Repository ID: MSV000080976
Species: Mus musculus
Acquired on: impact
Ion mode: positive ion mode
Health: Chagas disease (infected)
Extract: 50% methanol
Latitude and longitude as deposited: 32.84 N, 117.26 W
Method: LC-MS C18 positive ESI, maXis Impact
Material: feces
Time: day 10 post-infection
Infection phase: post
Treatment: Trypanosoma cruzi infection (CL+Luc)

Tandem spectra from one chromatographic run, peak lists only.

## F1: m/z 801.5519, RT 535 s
87.047: 31
99.085: 43
103.043: 29
108.090: 49
115.078: 31
117.095: 82
157.125: 54
175.136: 100
186.125: 63
233.174: 54
331.213: 28
389.254: 36
447.295: 41
475.307: 24
505.337: 26
709.437: 33
744.844: 26
767.481: 31

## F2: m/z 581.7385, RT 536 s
99.085: 3
115.077: 2
117.095: 6
175.134: 4
286.131: 5
299.141: 100
300.143: 6
331.205: 2
371.250: 2
389.250: 4
407.232: 3
447.295: 3
505.334: 4
512.322: 2
523.311: 3

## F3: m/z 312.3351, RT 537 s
88.079: 100
121.030: 50
197.050: 18

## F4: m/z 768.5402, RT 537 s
99.084: 16
103.042: 13
115.080: 17
117.094: 19
133.089: 12
175.135: 24
233.174: 14
375.200: 16
433.242: 20
491.283: 16
549.328: 11
607.365: 20
665.413: 16
723.452: 21
765.516: 35
766.018: 44
766.517: 22
766.832: 100

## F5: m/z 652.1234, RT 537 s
87.048: 7
99.084: 9
108.091: 6
117.095: 20
133.089: 10
175.134: 19
447.293: 7
504.328: 6
590.066: 9
590.400: 16
630.078: 10
648.692: 12
648.941: 17
649.189: 9
649.417: 88
649.750: 100
650.086: 63
650.417: 37

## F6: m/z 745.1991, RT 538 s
99.084: 14
117.094: 34
175.134: 18
233.176: 20
409.272: 13
438.289: 16
447.288: 17
467.311: 16
505.334: 13
525.354: 12
554.370: 14
679.456: 12
737.511: 12
742.155: 19
742.484: 40
742.813: 21
742.990: 17
743.504: 100

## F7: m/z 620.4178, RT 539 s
99.083: 15
103.041: 22
117.094: 46
133.088: 43
175.135: 30
177.116: 18
233.175: 18
331.954: 17
389.252: 18
393.974: 16
447.294: 31
455.987: 21
475.994: 22
477.990: 32
540.005: 100
558.018: 27
563.378: 18
617.424: 17

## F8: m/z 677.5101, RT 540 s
87.048: 12
99.084: 13
103.044: 5
108.089: 12
115.079: 14
117.094: 31
133.087: 5
137.110: 6
157.124: 13
175.137: 22
233.177: 7
619.749: 5
659.774: 5
674.105: 55
674.443: 100
674.779: 60
675.113: 41
675.449: 7

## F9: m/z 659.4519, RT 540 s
87.048: 58
99.083: 38
117.095: 100
133.088: 53
144.080: 33
157.126: 44
175.136: 50
233.179: 35
331.212: 44
368.213: 31
389.257: 59
429.286: 32
447.294: 79
505.334: 73
542.344: 51
563.383: 33
604.748: 56
657.724: 45

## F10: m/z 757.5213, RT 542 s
99.085: 36
108.088: 24
117.093: 100
157.125: 67
175.136: 75
233.175: 28
313.199: 25
389.255: 44
447.282: 33
505.333: 35
563.351: 32
679.465: 24
708.140: 23
708.462: 26
728.495: 35
729.003: 31
729.508: 24
737.503: 26

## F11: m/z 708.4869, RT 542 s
99.085: 13
115.079: 17
117.094: 22
133.088: 13
144.080: 10
175.136: 21
349.184: 14
648.775: 15
649.101: 11
653.441: 11
653.786: 10
670.459: 16
670.954: 11
671.464: 11
705.437: 11
706.471: 100
706.743: 11
706.972: 95

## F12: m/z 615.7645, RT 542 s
117.094: 97
133.089: 38
157.121: 40
175.135: 46
177.116: 46
233.177: 26
285.008: 36
355.074: 49
356.075: 50
357.070: 100
361.029: 28
389.251: 52
393.212: 48
447.292: 49
451.254: 34
505.332: 33
509.296: 48
567.344: 25

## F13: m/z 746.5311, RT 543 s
117.094: 14
132.104: 4
157.110: 4
157.122: 4
175.135: 12
233.178: 6
313.199: 4
389.218: 4
389.252: 6
447.259: 6
505.302: 8
563.347: 8
621.383: 6
679.422: 6
693.460: 4
737.465: 6
743.511: 5
744.848: 100

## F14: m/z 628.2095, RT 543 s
73.051: 8
223.065: 53
224.067: 10
225.046: 25
267.000: 10
281.053: 13
285.011: 37
286.013: 10
297.084: 10
299.063: 48
300.065: 14
355.071: 100
356.071: 33
357.070: 19
359.031: 23
360.029: 7
371.103: 22
429.090: 11

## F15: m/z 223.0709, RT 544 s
91.061: 10
114.951: 10
132.963: 16
169.038: 18
177.960: 10
191.003: 44
207.034: 48
209.014: 100
210.016: 22
211.011: 12

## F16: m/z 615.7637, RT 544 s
117.093: 69
175.136: 56
223.064: 51
224.065: 37
225.060: 36
285.010: 46
286.013: 38
287.009: 36
355.071: 58
356.072: 78
357.067: 100
358.072: 55
372.106: 44
373.101: 37
389.254: 41
393.212: 36
447.291: 44
505.333: 36

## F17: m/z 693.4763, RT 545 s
87.048: 37
89.064: 40
99.084: 55
108.090: 37
115.078: 28
117.094: 100
133.090: 64
144.080: 37
157.125: 57
175.135: 57
177.115: 50
188.104: 30
505.325: 38
563.386: 30
634.095: 54
634.433: 50
681.443: 28
691.459: 48

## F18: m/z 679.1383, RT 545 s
87.049: 34
89.063: 27
99.084: 50
108.090: 33
115.077: 26
117.094: 100
133.089: 54
157.124: 39
175.135: 60
233.178: 44
389.249: 36
505.334: 23
563.376: 26
619.415: 47
619.757: 28
676.086: 27
676.427: 73
677.434: 33

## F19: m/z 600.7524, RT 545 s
87.048: 40
99.084: 54
117.094: 100
133.088: 38
157.124: 62
175.135: 94
313.199: 33
331.209: 44
349.186: 61
389.257: 67
407.224: 46
447.293: 62
465.267: 38
523.312: 32
563.377: 48
581.361: 57
598.390: 97
598.895: 58

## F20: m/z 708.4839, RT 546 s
87.048: 19
89.063: 19
99.084: 15
115.078: 15
117.094: 53
133.090: 23
157.127: 24
175.137: 40
177.118: 14
505.331: 22
648.772: 34
649.107: 24
649.434: 16
654.097: 17
693.459: 16
706.470: 53
706.769: 24
706.979: 100

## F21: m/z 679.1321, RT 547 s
87.048: 44
99.086: 57
115.077: 34
117.094: 100
133.089: 74
157.123: 38
175.135: 99
177.118: 51
186.129: 34
233.176: 55
389.251: 49
447.288: 51
619.409: 31
676.187: 50
676.434: 73
676.762: 37
677.387: 36
677.451: 44

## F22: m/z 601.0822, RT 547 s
87.048: 31
99.085: 32
115.078: 43
117.095: 100
133.089: 32
157.124: 55
175.136: 62
177.114: 33
233.173: 29
313.200: 42
331.207: 35
389.253: 48
445.275: 27
447.299: 47
505.334: 46
563.375: 29
598.402: 33
598.900: 29

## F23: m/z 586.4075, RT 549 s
108.090: 18
115.078: 17
117.093: 36
157.124: 17
175.136: 20
233.178: 14
255.157: 15
299.139: 100
300.146: 20
301.158: 42
389.247: 23
447.293: 25
479.283: 18
505.343: 15
537.322: 17
563.369: 14
584.378: 26
584.622: 29

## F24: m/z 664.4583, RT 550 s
87.047: 37
89.064: 45
99.083: 36
115.079: 34
117.094: 100
133.089: 57
157.125: 28
175.134: 43
177.116: 21
233.177: 34
313.200: 25
389.252: 26
447.288: 44
481.261: 21
609.418: 76
609.747: 53
621.420: 24
661.751: 30

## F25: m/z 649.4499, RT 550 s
87.048: 58
89.063: 33
108.089: 39
115.079: 53
117.094: 100
133.088: 28
157.126: 54
175.135: 96
177.113: 43
233.175: 28
389.251: 27
447.293: 32
475.301: 27
505.335: 35
563.371: 40
646.742: 28
647.077: 46
647.420: 43

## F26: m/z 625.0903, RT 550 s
87.048: 3
117.094: 7
133.089: 2
175.134: 3
223.067: 4
233.178: 3
355.068: 5
389.250: 3
393.972: 3
447.296: 3
476.001: 2
477.990: 4
505.330: 2
540.005: 11
558.014: 4
621.413: 2
622.029: 100
623.037: 17

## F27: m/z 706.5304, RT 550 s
87.048: 17
99.084: 15
108.090: 20
115.079: 16
117.094: 37
137.111: 13
157.126: 16
175.135: 21
233.177: 14
649.434: 18
649.764: 17
650.095: 10
702.790: 34
703.121: 100
703.455: 84
703.796: 44
704.125: 17
704.453: 11

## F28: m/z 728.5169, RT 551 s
87.047: 37
99.083: 28
108.089: 32
115.078: 41
117.094: 100
133.088: 28
137.110: 24
157.127: 39
175.135: 63
186.128: 31
233.177: 40
389.251: 44
447.292: 53
505.335: 57
563.377: 41
621.420: 44
679.460: 33
726.785: 23

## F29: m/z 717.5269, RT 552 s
117.094: 100
133.089: 21
157.109: 23
157.124: 23
175.136: 63
186.128: 26
233.177: 30
313.200: 29
331.211: 27
389.254: 70
447.293: 75
448.301: 22
505.334: 71
506.337: 22
563.373: 53
564.381: 23
621.421: 52
679.460: 37

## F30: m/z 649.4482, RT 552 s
87.048: 51
89.063: 45
99.084: 83
108.088: 43
115.079: 46
117.094: 100
133.088: 54
144.080: 54
157.125: 46
175.135: 90
177.116: 65
233.176: 45
389.249: 47
447.292: 70
563.382: 54
611.362: 43
621.418: 55
647.422: 48

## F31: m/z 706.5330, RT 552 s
87.048: 26
99.084: 29
108.090: 45
115.079: 35
117.094: 54
133.089: 15
137.110: 14
157.126: 22
175.136: 43
233.177: 25
649.430: 33
649.759: 30
650.098: 18
702.791: 33
703.122: 100
703.456: 92
703.792: 50
704.120: 13

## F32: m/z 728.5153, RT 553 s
87.048: 51
99.084: 48
108.089: 67
115.078: 56
117.094: 100
133.090: 38
157.124: 56
175.135: 81
233.176: 49
389.255: 53
447.296: 89
505.334: 69
563.378: 57
621.418: 42
668.116: 32
668.452: 48
679.462: 53
726.800: 35

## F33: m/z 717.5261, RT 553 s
115.078: 25
117.094: 70
157.107: 29
157.124: 27
175.135: 62
233.175: 31
331.213: 38
389.251: 81
447.293: 100
505.336: 78
563.381: 66
621.420: 49
658.770: 27
664.097: 26
679.464: 42
713.804: 74
714.138: 62
714.476: 31

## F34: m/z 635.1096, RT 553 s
87.049: 61
108.090: 34
115.078: 40
117.094: 100
175.134: 36
389.251: 45
393.212: 29
447.291: 64
505.334: 34
509.292: 33
563.372: 29
567.333: 29
625.375: 31
631.907: 58
632.156: 95
632.411: 74
632.660: 31
633.152: 32

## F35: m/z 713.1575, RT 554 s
87.048: 59
99.084: 57
117.095: 88
133.089: 52
157.124: 56
175.134: 82
233.176: 63
331.207: 50
389.252: 95
447.292: 100
505.337: 96
563.377: 61
621.420: 56
653.442: 69
653.775: 52
659.093: 50
679.460: 75
711.446: 51

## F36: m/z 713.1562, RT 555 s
87.048: 55
99.085: 70
108.089: 39
115.078: 100
117.093: 90
133.089: 78
157.124: 39
175.136: 57
389.249: 54
447.291: 71
505.332: 50
563.376: 59
621.414: 43
653.430: 49
658.761: 39
659.095: 40
710.124: 41
710.784: 40

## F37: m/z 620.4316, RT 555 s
87.048: 33
108.089: 36
115.078: 35
117.094: 73
133.090: 62
157.125: 53
175.136: 53
177.115: 41
233.176: 36
331.209: 33
349.186: 42
389.251: 44
447.293: 61
475.994: 37
477.988: 52
540.005: 100
558.017: 39
581.350: 50

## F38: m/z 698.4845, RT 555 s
115.078: 31
117.093: 45
133.090: 62
157.123: 45
175.137: 44
177.114: 24
233.177: 22
447.289: 24
505.331: 25
638.767: 25
644.087: 22
695.465: 47
695.723: 22
695.771: 46
695.971: 89
696.217: 78
696.467: 100
696.719: 63

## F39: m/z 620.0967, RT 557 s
87.049: 35
99.084: 27
115.078: 35
117.092: 51
133.089: 35
157.126: 39
175.136: 45
233.176: 35
349.185: 26
389.254: 39
393.970: 23
447.296: 65
477.990: 44
505.335: 30
523.312: 30
540.006: 100
558.011: 35
563.374: 34

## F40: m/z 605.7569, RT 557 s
87.046: 53
108.090: 42
115.078: 41
117.095: 100
133.088: 33
157.126: 51
175.136: 74
305.157: 36
313.197: 41
331.208: 27
363.200: 46
389.250: 55
447.294: 59
479.285: 29
505.329: 34
537.326: 63
595.365: 28
603.410: 59

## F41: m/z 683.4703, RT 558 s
87.047: 37
99.084: 55
115.079: 33
117.094: 82
133.090: 100
157.124: 45
175.134: 70
177.117: 41
233.176: 41
377.217: 32
389.254: 47
449.277: 31
628.761: 46
629.738: 34
679.938: 44
680.193: 36
681.095: 50
681.440: 55

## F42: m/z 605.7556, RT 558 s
87.047: 36
99.085: 34
117.095: 100
133.087: 45
157.126: 38
175.134: 63
233.176: 32
389.254: 74
403.256: 31
421.239: 39
433.283: 33
447.296: 62
461.292: 36
505.333: 44
537.322: 45
563.377: 35
595.370: 40
603.410: 39

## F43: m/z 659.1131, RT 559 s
87.049: 55
99.084: 42
115.080: 55
117.093: 100
133.089: 74
157.124: 82
175.134: 63
197.117: 31
233.179: 32
389.250: 40
447.288: 43
467.308: 40
468.300: 47
563.385: 30
605.402: 60
621.425: 34
655.426: 32
657.427: 73

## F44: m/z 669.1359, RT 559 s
87.050: 34
99.086: 48
115.076: 36
117.094: 100
133.089: 41
157.124: 25
175.135: 73
233.178: 41
363.195: 25
389.251: 24
405.249: 25
419.264: 31
449.275: 33
666.085: 48
666.424: 76
666.760: 31
667.094: 29
667.429: 39

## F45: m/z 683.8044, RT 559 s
87.047: 55
89.065: 47
99.083: 42
115.079: 49
117.094: 100
133.089: 48
157.125: 44
175.136: 45
233.177: 28
389.250: 40
481.263: 37
505.332: 44
628.760: 49
629.102: 39
629.427: 38
681.100: 34
681.449: 32
681.707: 25

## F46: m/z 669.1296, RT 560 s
87.047: 56
89.062: 54
99.084: 51
117.093: 55
133.087: 87
157.126: 53
175.136: 73
177.114: 60
371.238: 40
389.251: 42
419.268: 38
449.271: 36
463.287: 34
505.334: 39
621.418: 34
666.085: 47
666.423: 100
667.419: 44

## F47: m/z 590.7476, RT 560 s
87.048: 48
108.089: 77
117.095: 100
157.124: 80
175.135: 96
313.204: 45
377.217: 47
389.251: 78
435.255: 72
447.296: 69
493.303: 67
505.335: 49
551.340: 56
563.375: 51
587.880: 74
588.134: 74
588.384: 85
588.630: 61

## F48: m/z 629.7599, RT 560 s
87.047: 46
103.043: 28
108.090: 46
115.077: 43
117.094: 100
133.090: 41
157.122: 36
175.134: 76
233.177: 24
389.248: 59
447.290: 64
505.334: 34
563.371: 25
610.083: 21
621.422: 30
622.428: 25
626.424: 26
628.153: 24

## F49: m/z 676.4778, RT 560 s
87.048: 14
89.065: 17
99.084: 19
117.093: 35
157.123: 16
175.136: 22
177.115: 14
233.176: 19
389.252: 16
447.292: 16
654.098: 22
654.436: 21
673.096: 16
673.438: 100
673.769: 68
674.108: 86
674.440: 24
674.771: 19

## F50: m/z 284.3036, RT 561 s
69.074: 18
70.071: 29
81.074: 17
83.089: 47
84.085: 80
97.104: 17
98.101: 33
110.096: 12
126.132: 13
210.222: 12
210.888: 12
266.287: 100

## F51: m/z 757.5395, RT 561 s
87.048: 45
99.083: 40
115.078: 28
117.094: 100
157.124: 36
175.135: 63
186.126: 34
233.177: 42
389.253: 74
447.293: 85
505.334: 53
563.374: 61
621.418: 51
679.463: 52
698.129: 44
698.461: 55
698.795: 45
755.009: 36

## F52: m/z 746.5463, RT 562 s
99.084: 9
115.078: 10
117.094: 31
157.124: 10
175.135: 23
186.126: 13
233.177: 13
331.209: 9
389.251: 28
447.293: 26
505.335: 28
506.338: 8
563.377: 21
564.378: 9
621.416: 21
679.460: 16
737.503: 13
744.846: 100

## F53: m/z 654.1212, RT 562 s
87.048: 49
99.083: 42
108.090: 33
117.094: 100
133.090: 44
157.124: 45
175.136: 57
177.115: 42
380.245: 35
389.245: 41
393.209: 44
435.254: 37
447.288: 59
505.331: 34
521.329: 33
651.411: 56
651.738: 46
652.080: 40

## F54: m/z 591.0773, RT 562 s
87.049: 78
99.084: 39
108.089: 43
115.077: 46
117.094: 100
175.136: 98
313.198: 64
389.248: 59
424.258: 37
435.254: 35
447.293: 93
448.294: 47
493.305: 35
505.337: 69
507.316: 37
563.379: 55
588.131: 67
588.382: 33

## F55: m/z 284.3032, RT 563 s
70.071: 23
83.090: 33
84.084: 66
95.090: 16
97.106: 21
266.286: 100

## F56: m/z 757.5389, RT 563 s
99.085: 39
115.079: 31
117.095: 86
157.127: 39
175.136: 78
233.177: 41
331.208: 30
389.250: 67
447.291: 100
505.335: 68
563.380: 62
564.375: 35
621.419: 56
679.453: 47
698.462: 33
702.140: 30
737.505: 40
754.509: 38

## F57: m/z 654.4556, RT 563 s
87.049: 39
99.085: 37
108.089: 29
115.079: 52
117.094: 100
133.089: 48
157.126: 40
175.136: 66
177.114: 29
233.178: 57
349.182: 33
389.252: 40
447.290: 38
465.269: 29
505.330: 35
567.336: 30
621.423: 26
651.415: 44

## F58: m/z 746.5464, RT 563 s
99.084: 9
115.078: 9
117.094: 24
157.108: 12
157.122: 10
175.135: 17
233.178: 10
331.212: 8
389.253: 24
447.293: 32
448.296: 9
505.336: 25
563.375: 25
621.420: 23
622.422: 7
679.461: 19
737.503: 14
744.846: 100

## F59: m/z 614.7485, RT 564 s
87.050: 30
89.064: 30
99.084: 23
108.088: 55
115.078: 44
117.094: 100
137.110: 31
157.124: 40
175.136: 84
177.119: 25
233.177: 29
389.246: 39
419.257: 30
447.292: 54
505.336: 46
563.374: 35
595.734: 24
612.166: 25

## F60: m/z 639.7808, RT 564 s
87.047: 40
89.064: 18
99.085: 19
108.088: 26
115.078: 29
117.094: 51
133.088: 23
157.125: 23
175.136: 55
233.176: 27
349.184: 19
389.251: 28
447.290: 21
637.180: 20
637.429: 82
637.682: 100
637.932: 69
638.183: 46

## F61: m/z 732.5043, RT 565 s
87.048: 62
99.084: 58
108.089: 84
115.079: 64
117.094: 100
133.091: 29
137.110: 31
157.125: 61
175.135: 87
233.176: 54
505.333: 31
554.513: 33
563.373: 30
678.440: 36
728.996: 42
729.240: 34
729.490: 39
729.744: 34

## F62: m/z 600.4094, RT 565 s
87.047: 64
89.062: 37
108.091: 44
117.094: 95
157.106: 32
157.124: 44
175.136: 100
186.127: 53
233.178: 35
331.213: 57
389.254: 60
409.269: 48
432.269: 48
445.276: 34
447.295: 82
505.334: 53
580.725: 38
581.056: 32

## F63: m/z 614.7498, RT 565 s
87.049: 30
89.064: 29
99.085: 32
108.091: 25
115.079: 17
117.095: 100
133.089: 27
157.124: 35
175.136: 45
186.129: 19
233.178: 25
389.252: 48
447.290: 29
463.289: 16
505.333: 25
563.376: 22
611.407: 24
612.416: 29

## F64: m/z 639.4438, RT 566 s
87.048: 35
99.084: 26
108.090: 25
117.094: 63
133.090: 27
157.125: 32
175.136: 48
233.177: 24
313.202: 21
349.185: 34
389.252: 30
447.291: 49
505.334: 21
635.910: 56
636.162: 24
637.432: 77
637.682: 100
637.935: 68

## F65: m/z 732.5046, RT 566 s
87.049: 31
99.084: 31
108.089: 53
115.079: 37
117.094: 100
133.089: 36
137.109: 24
157.124: 55
175.135: 74
233.177: 46
505.332: 27
563.377: 28
621.420: 27
679.457: 26
717.475: 27
729.000: 34
729.234: 25
729.495: 60

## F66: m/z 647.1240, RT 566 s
117.094: 89
133.090: 38
157.125: 43
175.136: 49
186.128: 39
349.183: 38
389.246: 75
447.291: 92
476.301: 40
505.328: 73
563.371: 50
625.085: 46
625.422: 39
644.085: 81
644.421: 100
644.753: 67
645.093: 51
645.418: 41

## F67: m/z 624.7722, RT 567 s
87.048: 4
99.084: 5
108.088: 4
115.079: 6
117.094: 7
157.126: 5
175.135: 8
389.253: 5
421.245: 4
447.294: 5
477.990: 5
505.331: 4
537.327: 4
540.009: 7
558.018: 4
621.417: 5
622.029: 100
623.032: 17

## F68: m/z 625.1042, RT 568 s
87.047: 8
99.085: 4
108.089: 6
115.079: 6
117.094: 11
133.090: 5
157.125: 6
175.137: 7
331.211: 4
389.253: 8
447.298: 6
477.990: 6
505.337: 6
537.324: 5
540.009: 11
563.377: 5
622.030: 100
623.033: 20

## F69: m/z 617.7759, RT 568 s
115.078: 25
117.094: 47
133.089: 23
157.125: 19
175.138: 20
233.178: 25
377.216: 25
389.255: 34
432.271: 22
447.292: 23
461.291: 16
540.008: 16
614.404: 17
614.737: 69
615.069: 100
615.405: 59
615.740: 23
616.077: 16

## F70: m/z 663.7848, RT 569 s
99.083: 41
108.089: 38
115.079: 71
117.094: 100
133.088: 49
157.125: 64
175.136: 65
389.253: 80
447.290: 91
505.337: 51
610.076: 44
610.403: 41
639.421: 64
639.763: 74
640.097: 47
660.194: 39
661.450: 70
661.951: 53

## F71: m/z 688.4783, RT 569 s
87.048: 15
89.064: 23
115.079: 21
117.095: 52
133.089: 34
157.125: 24
175.136: 33
233.174: 14
449.276: 20
468.298: 15
505.334: 20
684.963: 88
685.221: 69
685.461: 100
685.716: 50
685.770: 30
685.965: 15
686.111: 28

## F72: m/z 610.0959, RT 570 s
99.085: 51
108.089: 33
115.080: 64
117.095: 90
137.112: 32
157.124: 57
175.136: 100
233.177: 34
319.175: 37
377.217: 54
389.250: 65
435.258: 60
447.293: 67
493.303: 51
505.338: 54
506.342: 32
551.343: 34
563.377: 41

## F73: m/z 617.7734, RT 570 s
99.084: 35
117.094: 99
133.088: 44
157.108: 39
157.124: 38
175.135: 34
233.178: 39
313.202: 43
371.242: 36
374.230: 34
389.253: 57
403.252: 44
447.294: 86
505.338: 40
540.009: 39
614.733: 100
615.068: 80
615.405: 74

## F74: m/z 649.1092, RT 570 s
87.048: 55
108.090: 49
115.079: 64
117.094: 100
133.089: 47
157.105: 41
157.125: 80
175.136: 94
313.200: 40
331.210: 43
349.184: 40
389.252: 80
447.290: 85
505.333: 78
563.376: 81
621.412: 46
624.758: 67
625.424: 62
